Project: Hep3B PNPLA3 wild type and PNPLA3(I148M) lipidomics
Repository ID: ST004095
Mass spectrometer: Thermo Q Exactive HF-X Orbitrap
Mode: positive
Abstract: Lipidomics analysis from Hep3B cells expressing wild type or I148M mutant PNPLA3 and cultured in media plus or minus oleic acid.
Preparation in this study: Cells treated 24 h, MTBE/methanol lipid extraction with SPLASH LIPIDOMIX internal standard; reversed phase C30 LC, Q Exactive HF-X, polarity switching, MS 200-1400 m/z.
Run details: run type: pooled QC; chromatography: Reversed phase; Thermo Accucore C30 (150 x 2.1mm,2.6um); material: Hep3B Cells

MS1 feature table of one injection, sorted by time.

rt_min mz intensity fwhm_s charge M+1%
19.56 917.6987 6.6e6 5 1 57
19.56 952.7955 6.1e6 7 1 59
19.56 1430.0095 2.7e6 10 1 89
19.56 571.4729 2.2e6 4 - -
19.56 625.5186 1.9e6 8 - -
19.56 969.8355 1.7e6 12 - -
19.56 419.3153 1.3e6 154 - -
19.56 1250.1376 1.3e6 4 1 83
19.56 1267.1555 1.2e6 6 1 93
19.56 468.3894 9.8e5 11 - -
19.56 1728.4329 9.2e5 6 - -
19.56 1479.0095 8.3e5 5 - -
19.56 217.6901 8.1e5 5 - -
19.58 1749.4894 2.6e6 4 1 127
19.58 1723.4760 2.2e6 4 1 126
19.58 597.4876 2.2e6 7 - -
19.58 1456.0268 2.2e6 10 1 91
19.58 938.8191 2.1e6 5 1 51
19.58 1698.4629 2.0e6 3 - -
19.58 879.7423 1.8e6 6 1 67
19.58 1754.4471 1.2e6 4 1 102
19.58 628.4991 1.2e6 30 - -
19.58 1802.5259 1.1e6 6 - -
19.58 1025.8331 1.1e6 5 - -
19.58 211.1325 1.0e6 3 - -
19.58 224.1881 8.0e5 4 - -
19.58 224.1943 6.2e5 4 - -
19.59 927.7399 5.2e6 7 1 68
19.59 683.6083 5.0e6 133 1 55
19.59 1775.5063 2.7e6 4 1 125
19.59 978.8121 1.8e6 7 1 70
19.59 904.6716 1.6e6 4 - -
19.59 599.5024 1.5e6 4 - -
19.59 878.3143 1.3e6 6 - -
19.59 944.7177 1.3e6 5 - -
19.59 651.5345 1.1e6 7 - -
19.59 854.7313 9.7e5 4 - -
19.59 905.6868 8.7e5 5 - -
19.61 623.5024 1.4e6 3 - -
19.62 1699.4762 5.8e6 6 1 116
19.62 1673.4596 5.1e6 5 1 107
19.64 842.6709 3.7e6 14 1 33
19.64 821.8146 3.0e6 3 - -
19.64 816.6565 2.1e6 7 - -
19.64 828.6687 1.2e6 5 - -
19.65 851.7538 4.6e6 7 1 35
19.65 1628.3948 4.6e6 7 1 118
19.65 821.6504 4.4e6 6 - -
19.65 520.5083 3.2e6 5 - -
19.65 837.7741 1.7e6 6 - -
19.65 205.4366 1.6e6 7 - -
19.65 496.4215 1.4e6 15 - -
19.65 703.6550 1.3e6 29 - -
19.65 205.4319 1.1e6 6 - -
19.65 282.2789 1.1e6 25 - -
19.67 1602.3793 5.2e6 5 1 118
19.67 1576.3654 3.1e6 5 1 137
19.67 214.4007 3.0e6 13 - -
19.67 570.4575 2.3e6 347 - -
19.67 813.9080 1.9e6 14 - -
19.67 801.3123 1.7e6 4 - -
19.67 788.2144 1.7e6 4 - -
19.67 205.1807 1.6e6 9 - -
19.67 302.7900 1.6e6 25 - -
19.67 701.5827 1.2e6 7 - -
19.68 841.6676 5.6e6 10 - -
19.68 815.6515 4.1e6 8 - -
19.68 820.6207 2.5e6 5 - -
19.68 829.7277 2.3e6 10 - -
19.68 803.7104 1.9e6 7 - -
19.68 1619.3614 1.6e6 5 - -
19.68 820.3180 1.3e6 5 - -
19.70 773.6627 4.4e6 4 1 75
19.70 214.3968 3.8e6 12 - -
19.70 205.1861 1.6e6 11 - -
19.70 211.6846 1.5e6 12 - -
19.71 1654.4158 2.6e6 13 1 141
19.71 552.5057 2.3e6 5 - -
19.71 825.7375 1.6e6 6 - -
19.71 211.6901 1.5e6 12 - -
19.71 211.9356 1.3e6 12 - -
19.71 211.9405 1.2e6 8 - -
19.71 680.4803 1.2e6 16 - -
19.73 868.6865 2.7e6 17 1 47
19.73 904.7878 2.3e6 13 - -
19.73 1721.4672 2.3e6 3 1 134
19.73 960.8017 2.2e6 9 - -
19.73 482.4050 1.9e6 335 - -
19.74 902.7801 8.2e6 15 - -
19.74 1725.4924 7.5e6 6 1 148
19.74 927.7402 6.9e6 6 1 56
19.74 1777.5218 4.1e6 5 1 92
19.74 943.7151 4.0e6 5 - -
19.74 888.7995 3.6e6 9 1 53
19.74 623.5031 2.7e6 5 - -
19.74 978.8118 2.5e6 6 1 63
19.74 1802.5238 2.0e6 3 - -
19.74 1731.4479 1.7e6 5 - -
19.74 968.8827 1.7e6 24 - -
19.74 1461.0549 1.2e6 10 - -
19.74 701.6543 1.0e6 5 - -
19.74 218.2113 1.0e6 9 - -
19.76 1751.5076 8.0e6 6 1 122
19.76 683.6569 2.1e6 122 - -
19.76 658.5958 2.0e6 25 - -
19.76 313.3211 1.9e6 163 - -
19.76 719.6475 1.8e6 13 - -
19.76 352.2453 1.2e6 21 - -
19.76 1499.0705 1.2e6 12 - -
19.76 218.1937 1.0e6 10 - -
19.76 732.5505 9.0e5 11 - -
19.77 901.7256 6.2e6 5 1 60
19.77 1680.4311 2.6e6 9 1 120
19.77 702.6506 2.5e6 97 - -
19.79 903.7831 5.0e6 13 - -
19.79 604.5373 4.7e6 6 - -
19.79 952.7994 3.2e6 5 1 68
19.79 1250.1356 3.0e6 6 1 87
19.79 917.6996 2.6e6 5 - -
19.79 914.8143 2.4e6 6 1 78
19.79 1267.1613 2.3e6 5 1 106
19.79 1706.4432 2.2e6 6 1 120
19.79 658.5100 2.1e6 8 - -
19.79 597.4872 2.0e6 5 - -
19.79 1445.0209 1.3e6 5 - -
19.79 964.9099 1.2e6 21 - -
19.79 339.2891 1.1e6 18 - -
19.79 290.2687 9.2e5 7 - -
19.80 867.6837 5.7e6 14 - -
19.80 875.7094 2.5e6 5 - -
19.80 854.0021 2.4e6 8 - -
19.80 839.5988 2.3e6 11 - -
19.80 827.6550 1.7e6 15 - -
19.80 880.3537 1.6e6 9 1 51
19.80 1732.4591 1.5e6 9 - -
19.80 865.2827 1.5e6 7 - -
19.80 840.5891 1.3e6 9 - -
19.80 855.0170 1.2e6 7 - -
19.82 1637.4586 1.5e6 14 - -
19.82 725.6881 1.5e6 5 - -
19.82 664.4567 1.0e6 7 - -
19.82 584.4730 9.8e5 9 - -
19.83 540.4466 1.2e6 10 - -
19.83 707.6060 9.2e5 6 - -
19.83 644.4937 8.9e5 5 - -
19.85 872.6698 2.2e6 11 - -
19.85 855.7435 1.7e6 14 - -
19.85 889.7244 1.6e6 5 - -
19.85 1471.0352 1.5e6 7 - -
19.85 512.4157 1.2e6 8 - -
19.85 701.5828 1.0e6 7 - -
19.85 916.7435 9.1e5 5 - -
19.86 914.7761 5.9e6 5 1 51
19.86 928.7951 5.9e6 11 1 63
19.86 954.8115 4.7e6 5 - -
19.86 893.6995 4.4e6 10 1 76
19.86 919.7130 3.6e6 8 - -
19.86 1755.5294 2.0e6 5 - -
19.86 627.5348 1.8e6 7 - -
19.86 759.6720 1.7e6 24 - -
19.86 700.6058 1.7e6 10 - -
19.86 761.5871 1.2e6 5 - -
19.86 986.8174 1.1e6 6 - -
19.86 717.6140 1.1e6 11 - -
19.86 438.3786 9.0e5 6 - -
19.88 682.6536 6.5e6 247 - -
19.88 599.5032 5.1e6 7 1 45
19.88 1423.0367 4.1e6 14 - -
19.88 890.9617 1.2e6 5 - -
19.88 941.7542 8.3e5 5 - -
19.89 1796.4854 3.5e6 3 1 98
19.89 1450.0555 3.4e6 14 - -
19.89 1781.5399 1.5e6 5 - -
19.89 956.8211 1.1e6 5 - -
19.91 1004.8268 7.9e6 5 1 67
19.91 969.7293 7.3e6 5 1 61
19.91 1830.5536 4.3e6 6 1 81
19.91 890.7804 3.6e6 12 1 50
19.91 990.8462 3.4e6 6 1 73
19.91 940.3195 2.7e6 4 - -
19.91 957.3983 2.5e6 4 - -
19.92 1879.5685 5.0e6 4 1 159
19.92 589.5185 4.5e6 9 1 56
19.92 1791.5365 4.5e6 5 1 75
19.92 840.7127 4.0e6 11 - -
19.92 989.8296 2.0e6 6 - -
19.92 701.6546 1.1e6 10 - -
19.94 1739.5066 7.5e6 5 1 133
19.94 1853.5538 7.3e6 5 1 136
19.94 1765.5236 6.8e6 6 1 139
19.94 649.5186 6.7e6 5 1 46
19.94 978.8110 6.1e6 6 1 56
19.94 943.7142 5.1e6 6 1 59
19.94 1625.4583 3.1e6 5 1 105
19.94 905.7537 3.1e6 8 1 75
19.94 814.6963 2.7e6 10 1 47
19.94 855.6843 1.7e6 11 - -
19.94 237.1958 1.6e6 5 - -
19.94 237.4469 1.4e6 3 - -
19.95 1827.5390 5.8e6 3 1 122
19.95 1713.4927 4.6e6 4 1 143
19.95 1652.4805 4.0e6 6 1 67
19.95 1777.5233 3.8e6 8 1 132
19.95 230.6922 1.5e6 4 - -
19.95 931.0339 1.5e6 5 - -
19.95 230.9432 1.4e6 3 - -
19.95 538.4905 1.3e6 5 - -
19.95 701.5828 1.2e6 9 - -
19.97 563.5031 7.7e6 7 1 40
19.97 535.4718 7.3e6 8 1 40
19.97 623.5031 4.2e6 5 1 49
19.97 1689.4880 4.0e6 9 1 110
19.97 1663.4753 3.4e6 8 1 93
19.97 509.4564 3.0e6 6 - -
19.97 1752.5101 3.0e6 7 - -
19.97 1801.5221 2.2e6 3 1 146
19.97 1679.4981 1.6e6 5 - -
19.97 1600.4467 1.5e6 3 - -
19.97 230.6983 1.4e6 4 - -
19.97 644.4944 1.3e6 6 - -
19.98 561.4873 6.5e6 9 1 40
19.98 1716.5082 4.4e6 10 1 65
19.98 1424.0396 3.3e6 14 1 56
19.98 864.7691 2.0e6 8 - -
19.98 841.7162 1.9e6 10 - -
19.98 1688.4794 1.9e6 3 - -
19.98 540.4470 1.4e6 7 - -
19.99 901.7254 7.6e6 4 1 57
19.99 551.5030 7.3e6 5 1 48
19.99 839.7097 6.3e6 11 - -
19.99 813.6937 4.3e6 8 - -
19.99 537.4874 3.9e6 4 - -
19.99 917.6991 3.7e6 4 1 53
19.99 916.7925 2.7e6 14 1 74
19.99 1743.5281 1.9e6 14 - -
19.99 787.6783 1.8e6 3 - -
19.99 1458.0389 1.6e6 12 - -
19.99 704.6290 1.5e6 22 - -
19.99 856.6879 1.4e6 8 - -
19.99 713.6547 1.1e6 7 - -
19.99 664.4573 9.8e5 6 - -
19.99 892.7896 9.4e5 5 - -
20.01 1475.0678 7.2e6 14 1 92
20.01 851.7099 5.0e6 5 - -
20.01 1449.0508 4.2e6 15 - -
20.01 962.8164 4.1e6 19 1 93
20.01 587.5028 2.0e6 6 - -
20.01 1451.0592 1.8e6 13 - -
20.01 601.5185 1.8e6 6 - -
20.01 725.6877 1.1e6 7 - -
20.01 639.5816 9.8e5 5 - -
20.02 891.7410 3.5e6 5 1 60
20.02 825.6940 1.5e6 4 - -
20.02 942.8111 1.5e6 5 - -
20.02 907.7213 1.1e6 7 - -
20.04 865.7257 6.1e6 10 1 67
20.04 881.7009 1.8e6 12 - -
20.04 988.8314 1.1e6 9 - -
20.06 971.7457 3.0e6 6 1 69
20.06 916.6354 2.6e6 8 - -
20.06 746.6590 2.2e6 12 - -
20.06 934.0938 1.7e6 6 - -
20.06 700.6067 1.5e6 11 - -
20.06 724.6039 1.3e6 10 - -
20.06 672.5259 9.0e5 5 - -
20.07 1006.8407 3.9e6 7 1 79
20.07 1768.5401 2.9e6 10 1 97
20.07 1794.5566 2.3e6 5 - -
20.07 290.2686 9.0e5 5 - -
20.07 246.2424 8.1e5 5 - -
20.08 703.6257 5.9e6 263 - -
20.08 1836.5274 2.2e6 5 1 176
20.10 907.7755 5.5e6 6 1 60
20.10 966.8465 4.9e6 5 - -
20.10 665.5981 4.0e6 131 - -
20.10 965.8279 4.0e6 5 - -
20.10 939.8122 2.7e6 12 - -
20.10 231.1957 2.2e6 5 - -
20.10 231.4468 1.7e6 5 - -
20.10 282.2789 1.6e6 9 - -
20.11 651.5341 4.4e6 4 1 65
20.11 919.7142 4.2e6 10 1 74
20.11 1811.5118 3.6e6 3 - -
20.11 940.8253 3.1e6 5 - -
20.11 933.0753 3.1e6 8 - -
20.11 933.7882 2.4e6 3 - -
20.11 231.2024 1.7e6 6 - -
20.13 599.5030 4.5e6 4 - -
20.13 687.6306 2.4e6 133 - -
20.13 1883.5965 2.1e6 5 1 168
20.13 224.6979 1.5e6 5 - -
20.13 231.4528 1.1e6 6 - -
20.14 1026.8474 5.7e6 4 - -
20.14 881.7543 4.2e6 5 1 62
20.14 703.6557 1.8e6 5 - -
20.16 1703.5062 6.1e6 3 1 94
20.16 904.7961 5.8e6 6 - -
20.16 931.8136 3.4e6 4 - -
20.16 895.7140 2.8e6 4 - -
20.17 875.8887 5.9e6 10 - -
20.19 831.7398 3.1e6 8 - -
20.19 212.1885 3.0e6 11 - -
20.19 1684.4598 2.9e6 10 - -
20.19 218.6922 2.6e6 12 - -
20.19 916.8297 2.4e6 6 - -
20.20 214.4007 7.0e6 13 - -
20.20 212.1938 2.8e6 8 - -
20.20 848.3145 2.7e6 6 - -
20.20 879.7850 2.6e6 14 - -
20.20 212.4395 2.2e6 11 - -
20.22 214.3957 6.0e6 9 - -
20.23 827.7096 6.8e6 10 1 54
20.23 882.3990 4.8e6 9 1 59
20.23 867.2686 4.7e6 9 1 57
20.23 1685.4643 4.2e6 11 - -
20.23 218.6980 2.6e6 12 - -
20.23 205.6897 2.3e6 6 - -
20.25 841.5848 5.7e6 7 - -
20.25 856.0459 5.2e6 8 - -
20.25 875.8666 4.0e6 10 - -
20.25 815.8978 4.0e6 5 - -
20.25 1659.4473 3.8e6 5 - -
20.25 857.0598 3.5e6 5 - -
20.25 842.5776 3.3e6 5 - -
20.28 1808.5723 4.9e6 6 - -
20.28 225.2017 2.0e6 8 - -
20.29 801.6943 3.6e6 5 1 67
20.31 1782.5561 4.2e6 5 - -
20.31 861.7721 3.4e6 8 - -
20.32 984.8787 7.3e6 26 - -
20.32 931.8148 6.4e6 8 1 25
20.32 895.7150 4.7e6 6 1 54
20.32 1711.4785 4.4e6 12 - -
20.32 665.5971 4.3e6 22 - -
20.32 857.7578 3.5e6 12 - -
20.32 869.6982 3.4e6 8 - -
20.32 1762.5084 3.4e6 5 1 73
20.32 1736.4959 2.7e6 7 1 110
20.32 905.7998 2.6e6 15 - -
20.32 1710.4788 2.3e6 6 - -
20.34 1667.5064 3.1e6 8 1 100
20.34 759.6720 1.9e6 6 - -
20.35 1028.8621 7.7e6 12 - -
20.35 1693.5202 4.4e6 11 1 127
20.35 699.6028 3.3e6 20 - -
20.35 702.6505 2.2e6 22 - -
20.37 930.8158 8.0e6 8 - -
20.37 982.8406 6.3e6 5 - -
20.37 1835.5960 5.1e6 5 1 111
20.37 921.7295 3.6e6 8 1 77
20.37 1026.8457 3.4e6 4 - -
20.37 718.6457 2.5e6 23 - -
20.38 956.8256 6.2e6 9 1 72
20.38 883.7736 3.3e6 7 1 80
20.38 947.7433 3.3e6 5 - -
20.38 834.7550 2.6e6 5 1 55
20.38 942.8414 2.3e6 9 - -
20.38 496.4209 1.1e6 5 - -
20.40 908.7588 3.6e6 5 - -
20.40 687.6298 2.7e6 23 - -
20.40 990.8482 2.7e6 11 1 64
20.41 683.6564 2.2e6 21 - -
20.41 614.4829 1.8e6 23 - -
20.41 369.3510 1.8e6 5 - -
20.41 222.1962 1.5e6 5 - -
20.41 703.6555 1.5e6 15 - -
20.41 419.3151 1.3e6 14 - -
20.43 1054.8789 6.1e6 5 1 97
20.43 944.8257 5.5e6 5 1 93
20.43 909.7311 3.4e6 5 - -
20.43 1848.6007 2.0e6 6 - -
20.43 222.2020 1.6e6 5 - -
20.44 1739.5118 3.0e6 5 - -
20.44 1821.5845 2.8e6 4 1 172
20.44 963.9065 2.3e6 18 - -
20.44 617.5498 1.8e6 4 - -
20.44 981.7873 1.8e6 5 - -
20.44 482.4045 1.5e6 16 - -
20.44 438.3781 1.2e6 8 - -
20.46 1713.4981 5.2e6 4 - -
20.46 1029.8658 5.0e6 6 - -
20.46 863.6905 4.2e6 5 - -
20.46 883.7151 4.2e6 8 1 83
20.46 855.4245 2.0e6 6 - -
20.46 1712.4973 2.0e6 5 - -
20.46 1777.5295 1.8e6 10 - -
20.46 215.6980 1.7e6 5 - -
20.46 570.4573 1.6e6 14 - -
20.46 215.6923 1.6e6 5 - -
20.46 871.2553 1.2e6 5 - -
20.46 704.6285 1.0e6 15 - -
20.47 274.2735 2.3e6 23 - -
20.47 666.6011 2.1e6 20 - -
20.47 666.6582 1.8e6 22 - -
20.49 892.7950 5.7e6 4 1 58
20.49 591.5310 4.4e6 8 1 47
20.49 930.8360 3.8e6 6 - -
20.49 1769.5510 3.1e6 3 - -
20.49 1795.5682 2.6e6 5 1 95
20.49 540.4462 1.4e6 7 - -
